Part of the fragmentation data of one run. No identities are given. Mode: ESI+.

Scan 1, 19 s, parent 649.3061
-----
(96.9231 80)
(112.8959 1000)
(114.8932 427)
(116.8924 49)
(155.0700 132)
(196.8804 42)
(212.8544 47)
-----

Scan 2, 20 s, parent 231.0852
-----
(80.9493 106)
(84.9612 152)
(96.9233 324)
(98.9205 37)
(100.0773 49)
(102.9717 39)
(112.8975 721)
(114.0931 69)
(114.8948 640)
(116.8928 68)
(130.0864 64)
(176.9409 31)
(196.8809 125)
(214.0625 45)
(215.0853 90)
(226.9333 87)
(231.0886 1000)
-----

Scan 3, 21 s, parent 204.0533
-----
(84.9602 251)
(85.0289 470)
(91.0545 48)
(102.9705 67)
(114.0929 45)
(116.1072 141)
(128.9508 58)
(130.1590 1000)
(131.1624 76)
(145.0495 66)
(148.9007 50)
(166.9117 61)
(180.9918 54)
(181.9820 204)
(184.9200 63)
(199.9930 553)
-----

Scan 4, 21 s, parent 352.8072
-----
(80.9485 155)
(96.9223 255)
(98.9204 102)
(112.8959 1000)
(114.8947 351)
(174.8984 128)
(180.9039 471)
(196.8778 679)
(198.8791 155)
(260.8476 47)
(274.9041 103)
(298.8314 118)
(316.8334 233)
(334.8362 162)
-----

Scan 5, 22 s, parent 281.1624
-----
(112.8959 68)
(114.0915 491)
(130.1591 47)
(158.1174 138)
(245.1856 1000)
(246.1888 143)
-----

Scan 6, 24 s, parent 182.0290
-----
(113.9638 460)
(116.9663 136)
(130.9818 196)
(131.9741 239)
(136.0756 77)
(141.9585 77)
(144.9973 154)
(156.9974 79)
(158.0166 41)
(159.0129 1000)
(159.9690 120)
(160.0134 108)
(161.0094 42)
-----

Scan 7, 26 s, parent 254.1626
-----
(84.9610 73)
(89.0611 95)
(103.0768 129)
(132.1033 59)
(149.0711 162)
(175.0518 60)
(175.0890 115)
(192.0766 1000)
(193.0822 109)
(193.0999 153)
(209.1030 933)
(210.1066 137)
(212.9902 65)
(219.1129 216)
(231.0017 89)
(236.1434 130)
(237.1272 68)
-----

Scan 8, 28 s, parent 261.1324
-----
(83.0505 80)
(84.9610 58)
(111.0442 132)
(114.0916 276)
(127.0769 65)
(129.0562 59)
(132.1019 1000)
(149.0231 105)
(155.0701 649)
(156.0757 74)
(158.1174 96)
(173.0810 202)
(217.1097 51)
(261.1356 499)
-----

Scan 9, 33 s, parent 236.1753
-----
(88.0762 705)
(111.0455 44)
(148.0887 53)
(149.0710 259)
(155.0700 167)
(163.0300 68)
(169.9325 68)
(183.9119 58)
(201.9227 58)
(203.9386 58)
(207.1365 1000)
(208.1403 148)
(213.9226 311)
(214.0891 47)
(231.9366 44)
(236.1755 542)
-----

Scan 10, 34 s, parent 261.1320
-----
(83.0505 57)
(84.9611 46)
(111.0445 91)
(114.0916 163)
(114.1281 79)
(127.0767 49)
(129.0557 34)
(132.1019 330)
(149.0235 95)
(155.0701 535)
(156.0758 56)
(158.1176 65)
(173.0807 156)
(217.1098 37)
(237.9117 40)
(261.1312 1000)
-----

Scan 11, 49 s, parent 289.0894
-----
(114.0925 375)
(158.1198 1000)
(159.1223 110)
(179.1397 96)
(187.0587 251)
(237.9109 161)
(264.0495 112)
(265.9015 118)
-----

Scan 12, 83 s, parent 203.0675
-----
(84.9610 46)
(99.0455 36)
(100.0770 37)
(111.0457 32)
(114.0926 50)
(128.9517 80)
(132.9597 23)
(135.9469 23)
(139.9840 126)
(159.0937 26)
(163.9421 89)
(175.0885 93)
(181.9529 101)
(187.0886 33)
(194.9465 106)
(203.0673 1000)
-----

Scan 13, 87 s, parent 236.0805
-----
(89.0601 304)
(111.0457 139)
(133.0862 242)
(155.0702 561)
(163.0299 184)
(169.9325 261)
(173.0807 242)
(183.9124 241)
(193.0061 294)
(201.9224 260)
(203.9386 227)
(213.9225 1000)
(214.0856 229)
(214.9265 125)
(217.1106 144)
(219.9368 129)
(231.9329 182)
(236.0843 598)
-----

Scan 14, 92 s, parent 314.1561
-----
(89.0602 84)
(102.0917 112)
(103.0393 134)
(103.0768 49)
(106.0666 42)
(108.0697 40)
(123.0918 1000)
(124.0954 56)
(133.0860 61)
(149.0729 271)
(166.0999 64)
(271.1553 56)
-----

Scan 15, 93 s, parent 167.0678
-----
(80.9464 44)
(84.9602 700)
(102.9705 175)
(105.9631 57)
(109.0661 40)
(116.9663 453)
(120.9810 103)
(123.0932 40)
(124.0774 45)
(126.0914 1000)
(127.0754 115)
(139.9820 368)
(143.9985 50)
(144.9629 113)
(149.0253 47)
(149.0728 78)
(167.0678 676)
-----

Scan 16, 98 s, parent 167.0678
-----
(84.9602 406)
(102.9706 98)
(116.9663 233)
(120.9810 55)
(123.0918 46)
(126.0914 1000)
(127.0754 99)
(139.9821 171)
(144.9607 41)
(149.0708 60)
(167.0678 536)
-----

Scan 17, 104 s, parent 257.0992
-----
(87.0453 393)
(140.0703 972)
(155.0725 1000)
(171.0572 654)
(234.9562 876)
-----

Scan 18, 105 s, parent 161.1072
-----
(80.9456 52)
(114.9713 19)
(115.9702 23)
(116.9663 172)
(137.9868 40)
(138.9857 47)
(139.9820 385)
(146.0837 32)
(161.1072 1000)
-----

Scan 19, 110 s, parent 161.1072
-----
(80.9456 41)
(98.9558 13)
(114.9712 16)
(115.9703 18)
(116.9664 126)
(119.0605 105)
(137.9868 28)
(138.9859 36)
(139.9821 282)
(146.0836 32)
(161.1072 1000)
-----

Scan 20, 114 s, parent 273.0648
-----
(100.9914 83)
(119.0017 207)
(126.0915 68)
(137.0120 83)
(145.0172 89)
(163.0276 1000)
(164.0310 44)
(181.0381 259)
(188.0793 170)
(214.0585 236)
(231.0850 122)
(255.0545 47)
(257.0641 194)
(273.0643 858)
-----

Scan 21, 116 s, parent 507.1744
-----
(163.0276 242)
(273.0642 1000)
(274.0699 67)
(274.0948 59)
(291.0748 380)
-----

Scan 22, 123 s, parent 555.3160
-----
(145.0755 135)
(189.0662 68)
(289.1214 49)
(289.1518 1000)
(290.1552 154)
-----

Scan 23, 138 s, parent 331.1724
-----
(259.0824 127)
(299.1097 1000)
(300.1142 173)
-----

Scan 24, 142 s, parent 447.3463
-----
(89.0607 41)
(123.0930 55)
(149.0725 120)
(155.0722 124)
(163.0292 44)
(167.1196 56)
(193.0989 64)
(273.0667 51)
(301.0591 1000)
(302.0671 177)
(319.0695 340)
(337.9302 55)
-----

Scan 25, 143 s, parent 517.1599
-----
(301.0591 1000)
(302.0624 158)
(319.0696 342)
(320.0731 53)
-----

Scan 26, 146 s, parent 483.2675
-----
(83.0861 199)
(149.0709 132)
(167.0814 1000)
(168.0850 96)
(249.1594 118)
-----

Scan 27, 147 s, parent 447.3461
-----
(182.1903 473)
(183.1934 82)
(229.0411 42)
(301.0590 1000)
(319.0696 349)
-----

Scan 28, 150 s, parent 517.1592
-----
(301.0590 1000)
(302.0625 152)
(319.0696 343)
(320.0726 47)
-----

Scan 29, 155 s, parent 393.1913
-----
(149.0232 62)
(150.0266 32)
(167.0357 5)
(213.1091 21)
(236.0840 5)
(239.0923 7)
(257.1099 6)
(257.1355 122)
(258.1392 16)
(333.1404 6)
(375.1800 19)
(393.1910 1000)
-----

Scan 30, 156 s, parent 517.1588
-----
(301.0590 1000)
(302.0625 150)
(319.0696 337)
(320.0730 48)
-----

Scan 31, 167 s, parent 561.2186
-----
(89.0601 263)
(107.0705 479)
(175.0500 68)
(193.0607 53)
(193.0970 212)
(219.0762 1000)
(220.0795 135)
(237.0867 542)
(238.0899 73)
(281.1127 409)
(282.1159 71)
-----

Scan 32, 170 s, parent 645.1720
-----
(119.0018 80)
(145.0170 83)
(163.0276 720)
(181.0382 190)
(191.0226 1000)
(192.0259 64)
(209.0331 169)
(365.0652 931)
(366.0683 167)
(383.0756 162)
-----

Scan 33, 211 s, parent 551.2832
-----
(550.2810 21)
(551.2826 1000)
-----

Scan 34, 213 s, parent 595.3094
-----
(123.0931 6)
(595.3088 1000)
-----

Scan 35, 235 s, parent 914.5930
-----
(87.0454 42)
(89.0602 162)
(103.0757 1000)
(104.0792 48)
(117.0911 59)
(133.0862 115)
(147.1015 440)
(219.0759 113)
-----

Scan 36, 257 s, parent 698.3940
-----
(83.0496 64)
(89.0601 235)
(111.0442 186)
(133.0858 99)
(137.0595 80)
(155.0700 1000)
(156.0735 172)
(173.0806 377)
(174.0840 53)
(199.0962 54)
(217.1067 297)
(218.1102 62)
(261.1328 131)
(389.1798 120)
(433.2060 90)
(477.2317 74)
(653.3353 75)
(698.3941 192)
-----

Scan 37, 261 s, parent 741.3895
-----
(83.0496 73)
(89.0601 245)
(111.0442 192)
(127.0753 55)
(133.0858 98)
(137.0595 77)
(155.0701 1000)
(156.0735 82)
(173.0806 352)
(199.0963 54)
(217.1067 232)
(261.1329 106)
(389.1798 80)
(433.2062 55)
(477.2322 44)
-----

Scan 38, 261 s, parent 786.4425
-----
(83.0496 62)
(89.0601 289)
(111.0443 176)
(127.0754 46)
(129.0547 48)
(133.0859 132)
(137.0596 76)
(155.0701 1000)
(156.0735 129)
(173.0807 377)
(174.0840 49)
(199.0961 62)
(217.1068 267)
(261.1329 150)
(389.1799 103)
(433.2062 80)
(477.2318 60)
(786.4467 109)
-----

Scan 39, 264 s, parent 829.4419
-----
(83.0496 73)
(87.0445 47)
(89.0601 296)
(111.0442 170)
(127.0754 43)
(129.0546 46)
(133.0858 144)
(137.0596 87)
(155.0701 1000)
(156.0735 72)
(173.0807 384)
(181.0856 46)
(199.0963 65)
(217.1068 262)
(261.1328 138)
(389.1801 83)
(433.2063 73)
(477.2324 56)
-----

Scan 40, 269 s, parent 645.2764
-----
(89.0601 111)
(107.0704 172)
(111.0442 272)
(149.0708 589)
(155.0700 1000)
(156.0735 95)
(173.0807 287)
(175.0863 89)
(193.0969 462)
(217.1067 465)
(219.0761 787)
(220.0793 110)
(241.0966 105)
(259.1072 212)
(281.1127 157)
(365.1700 450)
(366.1732 97)
(645.2750 95)
-----

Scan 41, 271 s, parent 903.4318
-----
(83.0496 58)
(111.0442 181)
(129.0545 54)
(149.0708 176)
(155.0701 1000)
(156.0734 86)
(173.0806 298)
(193.0969 227)
(213.1018 83)
(217.1067 362)
(231.1124 71)
(259.1073 331)
(261.1328 101)
(303.1330 56)
(365.1700 181)
(389.1798 54)
(433.2061 182)
(649.3054 76)
-----

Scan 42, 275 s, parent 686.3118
-----
(83.0496 53)
(111.0442 162)
(155.0701 1000)
(156.0734 94)
(173.0807 423)
(217.1067 453)
(219.0761 708)
(220.0793 94)
(237.0866 76)
(261.1328 170)
(263.1020 61)
(281.1126 98)
(389.1798 223)
(433.2058 113)
(435.1750 85)
(477.2320 70)
(669.2856 195)
(670.2886 91)
-----

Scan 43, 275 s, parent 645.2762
-----
(89.0601 136)
(107.0705 203)
(111.0443 302)
(149.0708 660)
(155.0701 1000)
(173.0808 354)
(175.0864 105)
(193.0970 513)
(217.1068 643)
(219.0761 880)
(220.0795 110)
(241.0968 104)
(259.1073 311)
(281.1128 202)
(323.1133 104)
(365.1701 463)
(366.1736 111)
(645.2752 100)
-----

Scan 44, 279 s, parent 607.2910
-----
(83.0497 69)
(89.0601 184)
(103.0756 109)
(107.0705 78)
(111.0442 220)
(113.0599 802)
(133.0858 74)
(149.0708 146)
(155.0701 1000)
(156.0737 79)
(173.0806 312)
(217.1068 420)
(219.0759 178)
(233.0957 113)
(261.1329 110)
(329.1593 95)
(389.1802 72)
(433.2069 240)
-----

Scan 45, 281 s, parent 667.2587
-----
(89.0612 28)
(103.0770 60)
(111.0457 32)
(133.0860 18)
(147.1036 20)
(155.0725 157)
(173.0834 72)
(175.0891 18)
(217.1106 81)
(219.0799 44)
(225.0465 72)
(245.1021 16)
(389.1799 19)
(433.2055 25)
(493.2142 22)
(501.1834 14)
(519.2060 15)
(667.2577 1000)
-----

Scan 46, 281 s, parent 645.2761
-----
(89.0601 119)
(107.0705 215)
(111.0443 297)
(149.0708 694)
(155.0701 1000)
(173.0806 364)
(175.0863 109)
(193.0969 528)
(217.1068 714)
(219.0761 935)
(220.0794 115)
(241.0967 98)
(259.1072 348)
(261.1330 115)
(281.1129 206)
(323.1132 119)
(365.1701 519)
(366.1732 117)
-----

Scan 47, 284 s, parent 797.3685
-----
(83.0497 69)
(87.0445 86)
(103.0757 54)
(111.0456 201)
(149.0729 62)
(155.0701 1000)
(156.0736 129)
(173.0808 294)
(174.0869 51)
(193.0970 113)
(213.1024 57)
(217.1068 251)
(231.1163 85)
(259.1074 299)
(260.1151 53)
(303.1400 74)
(433.2068 88)
(797.3693 69)
-----

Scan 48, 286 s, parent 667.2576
-----
(83.0496 60)
(89.0602 45)
(107.0705 47)
(111.0443 175)
(129.0546 52)
(155.0701 1000)
(173.0807 420)
(217.1068 374)
(219.0761 623)
(237.0867 47)
(261.1328 175)
(263.1023 61)
(281.1126 84)
(325.1385 75)
(389.1800 195)
(433.2062 91)
(435.1754 112)
(667.2578 636)
-----

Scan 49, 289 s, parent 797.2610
-----
(87.0445 59)
(155.0701 164)
(163.0275 91)
(173.0806 44)
(217.1068 51)
(251.0798 892)
(252.0828 67)
(255.0535 55)
(273.0641 221)
(291.0748 41)
(317.0901 73)
(361.1165 1000)
(362.1197 162)
(471.1533 240)
(472.1569 63)
-----

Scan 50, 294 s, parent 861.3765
-----
(107.0704 73)
(111.0442 241)
(149.0708 398)
(155.0701 1000)
(156.0735 93)
(173.0807 287)
(175.0501 87)
(175.0865 96)
(193.0969 307)
(213.1019 118)
(217.1067 379)
(219.0761 431)
(259.1073 355)
(261.1330 82)
(303.1333 71)
(323.1133 87)
(365.1700 246)
(433.2061 149)
-----

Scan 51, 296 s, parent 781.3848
-----
(83.0496 75)
(89.0601 72)
(111.0443 174)
(127.0753 49)
(129.0546 55)
(155.0701 1000)
(156.0735 89)
(173.0807 308)
(217.1068 248)
(261.1328 58)
(389.1800 43)
(433.2065 40)
-----

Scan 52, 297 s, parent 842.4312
-----
(83.0496 64)
(89.0602 95)
(111.0443 171)
(127.0754 45)
(129.0547 40)
(133.0859 41)
(137.0596 52)
(155.0701 1000)
(156.0735 91)
(173.0807 351)
(199.0963 41)
(217.1068 253)
(261.1329 68)
(389.1800 55)
(433.2062 52)
(825.4100 53)
-----

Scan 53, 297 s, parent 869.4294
-----
(83.0496 77)
(89.0601 129)
(111.0442 177)
(127.0754 52)
(129.0546 55)
(133.0859 51)
(137.0596 56)
(155.0701 1000)
(156.0735 87)
(173.0807 344)
(199.0963 46)
(217.1068 267)
(261.1328 80)
(389.1801 55)
(433.2062 50)
-----

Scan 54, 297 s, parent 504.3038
-----
(103.0757 1000)
(104.0789 59)
(147.0471 64)
(147.1014 229)
(181.0708 74)
(191.0731 48)
(207.0864 121)
(243.1124 41)
(251.1125 90)
-----

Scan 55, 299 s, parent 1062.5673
-----
(83.0496 75)
(89.0601 193)
(109.0649 42)
(111.0442 176)
(127.0753 46)
(129.0545 58)
(133.0858 85)
(137.0596 81)
(155.0700 1000)
(156.0734 84)
(173.0806 356)
(181.0856 50)
(199.0962 72)
(217.1067 251)
(261.1328 101)
(389.1799 53)
(433.2061 51)
-----

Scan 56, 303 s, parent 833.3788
-----
(83.0496 103)
(101.0600 64)
(111.0443 439)
(129.0546 151)
(147.0651 43)
(155.0701 1000)
(156.0735 77)
(173.0807 397)
(175.0750 49)
(217.1068 314)
(229.1067 117)
(389.1801 56)
(433.2065 83)
(833.3767 176)
-----

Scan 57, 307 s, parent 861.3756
-----
(107.0705 70)
(111.0443 237)
(149.0708 352)
(155.0701 1000)
(156.0735 87)
(173.0807 255)
(175.0865 97)
(193.0970 295)
(217.1068 326)
(219.0761 444)
(231.1126 72)
(241.0968 93)
(259.1074 298)
(261.1331 61)
(281.1129 61)
(303.1333 89)
(365.1701 271)
(433.2064 122)
-----

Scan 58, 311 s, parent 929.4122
-----
(83.0496 62)
(107.0705 43)
(111.0442 188)
(129.0546 42)
(155.0701 1000)
(156.0735 84)
(173.0807 297)
(217.1068 375)
(218.1101 40)
(219.0762 446)
(220.0794 51)
(261.1328 83)
(263.1022 41)
(281.1127 54)
(389.1800 63)
(433.2064 174)
(435.1740 48)
(649.3052 57)
-----

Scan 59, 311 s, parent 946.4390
-----
(83.0497 58)
(111.0443 192)
(127.0754 41)
(129.0546 41)
(155.0701 1000)
(156.0735 87)
(173.0807 303)
(217.1068 381)
(219.0762 457)
(220.0795 55)
(261.1330 82)
(263.1024 46)
(281.1126 72)
(389.1802 55)
(433.2064 182)
(434.2097 42)
(435.1737 49)
(649.3060 71)
-----

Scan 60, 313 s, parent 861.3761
-----
(107.0705 74)
(111.0442 258)
(149.0708 412)
(155.0701 1000)
(156.0734 80)
(173.0807 297)
(175.0501 79)
(175.0865 100)
(193.0969 315)
(213.1019 93)
(217.1068 387)
(219.0761 435)
(231.1124 76)
(259.1073 363)
(261.1330 81)
(323.1136 107)
(365.1701 241)
(433.2063 148)
-----

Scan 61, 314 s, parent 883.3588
-----
(83.0497 31)
(89.0604 24)
(111.0443 73)
(127.0754 24)
(129.0548 28)
(155.0701 468)
(173.0807 181)
(217.1067 183)
(219.0762 191)
(261.1333 42)
(263.1061 20)
(281.1120 24)
(325.1438 20)
(389.1813 56)
(433.2058 64)
(605.2776 23)
(735.3054 20)
(883.3563 1000)
-----

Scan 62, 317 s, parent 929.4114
-----
(83.0505 67)
(89.0601 50)
(111.0443 190)
(127.0754 55)
(129.0547 48)
(155.0701 1000)
(156.0736 76)
(173.0807 303)
(199.0967 54)
(217.1067 388)
(218.1102 44)
(219.0762 334)
(220.0796 44)
(261.1329 102)
(281.1139 52)
(389.1797 60)
(433.2057 171)
(649.3053 56)
-----

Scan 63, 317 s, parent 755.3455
-----
(89.0610 30)
(103.0759 36)
(111.0456 72)
(127.0765 16)
(133.0871 21)
(149.0710 38)
(155.0701 359)
(156.0754 21)
(173.0808 103)
(217.1068 118)
(218.1138 23)
(219.0796 20)
(261.1339 39)
(433.2073 43)
(755.3449 1000)
-----

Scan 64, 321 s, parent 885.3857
-----
(83.0496 61)
(111.0442 176)
(127.0753 43)
(129.0545 54)
(155.0700 1000)
(156.0734 78)
(173.0806 331)
(217.1066 340)
(219.0760 456)
(220.0792 56)
(261.1327 91)
(263.1022 48)
(281.1126 62)
(325.1388 60)
(389.1798 106)
(433.2061 92)
(435.1745 53)
-----

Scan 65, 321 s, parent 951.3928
-----
(111.0455 7)
(149.0727 6)
(155.0721 20)
(156.0755 6)
(173.0832 6)
(217.1074 11)
(219.0792 10)
(486.1909 6)
(486.6801 11)
(759.3582 6)
(907.4003 15)
(908.3983 11)
(951.3926 1000)
-----

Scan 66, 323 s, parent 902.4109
-----
(83.0496 59)
(111.0442 166)
(129.0546 47)
(155.0700 1000)
(156.0735 82)
(173.0807 327)
(217.1067 355)
(219.0760 483)
(220.0793 53)
(261.1327 105)
(263.1021 49)
(281.1125 62)
(325.1386 62)
(389.1798 115)
(433.2061 113)
(435.1744 60)
(605.2809 52)
(885.3852 42)
-----

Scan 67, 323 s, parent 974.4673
-----
(83.0496 58)
(107.0705 43)
(111.0443 168)
(129.0547 53)
(155.0701 1000)
(156.0734 84)
(173.0807 279)
(217.1068 369)
(219.0761 453)
(220.0794 58)
(261.1329 92)
(281.1127 70)
(325.1389 62)
(389.1798 62)
(433.2063 184)
(434.2100 45)
(435.1747 51)
(649.3056 78)
-----

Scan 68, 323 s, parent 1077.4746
-----
(83.0496 74)
(111.0442 243)
(149.0708 301)
(155.0700 1000)
(156.0735 73)
(173.0807 283)
(175.0499 75)
(175.0866 75)
(193.0969 246)
(213.1018 98)
(217.1067 306)
(219.0761 357)
(231.1123 60)
(241.0967 62)
(259.1072 304)
(323.1132 65)
(365.1700 145)
(433.2060 88)
-----

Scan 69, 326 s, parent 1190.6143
-----
(83.0496 73)
(89.0601 117)
(111.0442 176)
(127.0753 49)
(129.0546 49)
(133.0858 47)
(137.0595 67)
(155.0700 1000)
(156.0734 79)
(173.0806 313)
(199.0962 53)
(217.1067 218)
(261.1327 72)
(433.2063 43)
-----

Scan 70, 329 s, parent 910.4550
-----
(83.0497 63)
(111.0443 155)
(127.0754 45)
(155.0701 1000)
(156.0735 114)
(173.0807 231)
(217.1068 210)
(261.1331 41)
(389.1801 44)
(433.2062 54)
(865.4050 67)
-----

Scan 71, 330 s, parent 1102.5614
-----
(83.0496 75)
(89.0601 77)
(111.0442 175)
(127.0754 47)
(129.0546 47)
(137.0596 60)
(155.0701 1000)
(156.0735 82)
(173.0807 303)
(199.0962 46)
(217.1068 216)
(261.1329 59)
(389.1799 52)
(433.2061 46)
-----

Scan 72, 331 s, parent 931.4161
-----
(83.0502 9)
(111.0444 34)
(129.0553 9)
(155.0702 175)
(156.0736 32)
(173.0833 57)
(217.1071 56)
(219.0798 30)
(220.0820 9)
(261.1363 7)
(389.1852 7)
(931.4132 1000)
-----

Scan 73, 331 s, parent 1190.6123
-----
(83.0496 68)
(89.0601 49)
(111.0442 162)
(123.0805 159)
(127.0754 47)
(129.0546 46)
(149.0708 66)
(155.0701 1000)
(156.0735 45)
(173.0807 258)
(199.0961 42)
(217.1068 230)
(271.1436 80)
(389.1801 45)
(433.2063 58)
(865.4055 104)
-----

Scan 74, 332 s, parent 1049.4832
-----
(83.0496 88)
(101.0611 47)
(111.0443 358)
(127.0755 49)
(129.0562 106)
(155.0701 1000)
(156.0757 73)
(173.0807 361)
(217.1069 274)
(229.1067 100)
(389.1809 66)
(433.2067 71)
-----

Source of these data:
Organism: Homo sapiens
MS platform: Q Exactive
Preparation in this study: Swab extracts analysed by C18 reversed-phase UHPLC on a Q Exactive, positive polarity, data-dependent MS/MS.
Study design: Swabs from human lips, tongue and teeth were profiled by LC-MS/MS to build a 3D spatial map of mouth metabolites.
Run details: material: mouth swab; method: C18 RP-UHPLC, Q Exactive, positive mode
Project: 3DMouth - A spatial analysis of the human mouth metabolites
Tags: Human, Swab, Mouth, Teeth
